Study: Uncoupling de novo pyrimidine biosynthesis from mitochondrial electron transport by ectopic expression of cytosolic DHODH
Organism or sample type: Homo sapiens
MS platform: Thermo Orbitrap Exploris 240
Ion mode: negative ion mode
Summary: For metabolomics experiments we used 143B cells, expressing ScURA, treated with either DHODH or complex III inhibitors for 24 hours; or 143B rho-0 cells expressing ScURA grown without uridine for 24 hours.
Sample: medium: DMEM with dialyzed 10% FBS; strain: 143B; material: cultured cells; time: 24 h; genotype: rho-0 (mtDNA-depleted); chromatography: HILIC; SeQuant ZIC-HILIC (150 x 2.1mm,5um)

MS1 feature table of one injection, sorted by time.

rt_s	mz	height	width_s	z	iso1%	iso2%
116	821.573	1.8e5	26	-	-	-
117	60.996	5.7e5	8	-	-	-
119	218.103	1.1e6	6	-	-	-
120	128.997	2.3e5	34	-	-	-
120	206.950	1.7e5	6	-	-	-
120	204.913	1.6e5	10	-	-	-
121	122.968	2.3e5	43	-	-	-
122	226.864	3.9e5	9	-	-	-
122	168.050	1.7e5	20	-	-	-
123	60.986	4.9e5	8	-	-	-
124	170.997	1.5e5	9	-	-	-
124	129.092	1.0e5	8	-	-	-
127	60.987	4.8e5	7	-	-	-
127	84.009	2.7e5	24	-	-	-
127	290.029	1.7e5	7	-	-	-
127	85.030	1.2e5	9	-	-	-
129	339.199	1.4e5	13	-	-	-
130	61.000	5.1e5	8	-	-	-
130	226.864	4.0e5	13	-	-	-
130	297.243	1.9e5	28	-	-	-
130	131.071	1.4e5	10	-	-	-
131	166.994	1.8e5	27	-	-	-
131	241.217	1.7e5	8	-	-	-
131	87.045	1.2e5	10	-	-	-
132	269.249	1.2e5	24	-	-	-
133	185.082	1.6e5	13	-	-	-
134	98.949	3.8e5	8	-	-	-
134	406.995	8.8e4	8	-	-	-
135	199.000	1.6e5	30	-	-	-
135	185.112	1.5e5	6	-	-	-
139	793.543	2.0e5	11	-	-	-
139	237.134	1.1e5	16	-	-	-
140	297.153	1.4e5	5	-	-	-
141	60.009	2.5e5	27	-	-	-
141	185.155	1.6e5	11	-	-	-
141	102.064	1.1e5	14	-	-	-
142	143.108	2.1e5	30	-	-	-
142	129.092	1.2e5	5	-	-	-
143	115.004	3.4e5	8	-	-	-
143	293.176	4.7e5	21	-	-	-
143	138.020	2.9e5	17	-	-	-
143	117.019	2.3e5	55	-	-	-
143	162.903	1.3e5	5	-	-	-
143	239.060	1.2e5	6	-	-	-
144	239.140	5.0e5	24	-	-	-
145	157.123	4.1e5	14	-	-	-
146	115.076	3.8e5	9	-	-	-
146	248.080	2.2e5	11	-	-	-
146	221.155	2.1e5	9	-	-	-
147	339.199	3.7e5	15	-	-	-
147	818.555	2.7e5	25	-	-	-
147	116.929	2.0e5	17	-	-	-
148	235.121	4.2e5	28	-	-	-
148	325.184	3.9e5	11	-	-	-
148	311.169	3.6e5	13	-	-	-
148	292.192	1.8e5	8	-	-	-
149	112.986	4.9e5	25	-	-	-
150	454.317	1.1e6	8	1	23	-
150	202.108	7.6e5	4	-	-	-
150	304.167	6.9e5	3	-	-	-
150	171.066	3.5e5	5	-	-	-
150	154.087	3.3e5	15	-	-	-
150	309.171	3.0e5	12	-	-	-
150	185.082	2.9e5	8	-	-	-
150	157.087	2.2e5	15	-	-	-
150	260.129	2.2e5	6	-	-	-
150	241.217	2.1e5	13	-	-	-
150	103.999	1.7e5	9	-	-	-
151	217.119	1.4e6	4	-	-	-
151	188.093	1.2e6	3	-	-	-
151	117.056	1.1e6	3	-	-	-
151	87.045	9.7e5	3	-	-	-
151	85.030	9.5e5	3	-	-	-
151	187.109	8.1e5	4	-	-	-
151	60.986	5.2e5	13	-	-	-
151	258.146	4.6e5	3	-	-	-
151	134.047	3.0e5	3	-	-	-
151	226.552	2.6e5	3	-	-	-
151	448.364	2.3e5	10	-	-	-
151	71.014	2.2e5	22	-	-	-
154	201.088	2.2e5	7	-	-	-
154	61.004	1.8e5	16	-	-	-
155	172.098	2.4e5	5	-	-	-
155	167.058	1.7e5	36	-	-	-
156	325.184	2.2e5	5	-	-	-
156	128.997	1.9e5	53	-	-	-
157	103.040	2.0e5	7	-	-	-
157	255.237	1.7e5	15	-	-	-
157	169.098	1.5e5	19	-	-	-
159	116.929	1.5e5	10	-	-	-
159	114.020	1.4e5	8	-	-	-
161	426.285	1.2e6	30	-	-	-
161	80.012	1.5e5	7	-	-	-
161	177.076	1.3e5	7	-	-	-
161	299.026	1.1e5	10	-	-	-
162	60.999	5.5e5	9	-	-	-
162	252.088	3.5e5	10	-	-	-
162	131.071	2.2e5	9	-	-	-
162	162.960	2.1e5	14	-	-	-
162	238.128	1.5e5	7	-	-	-
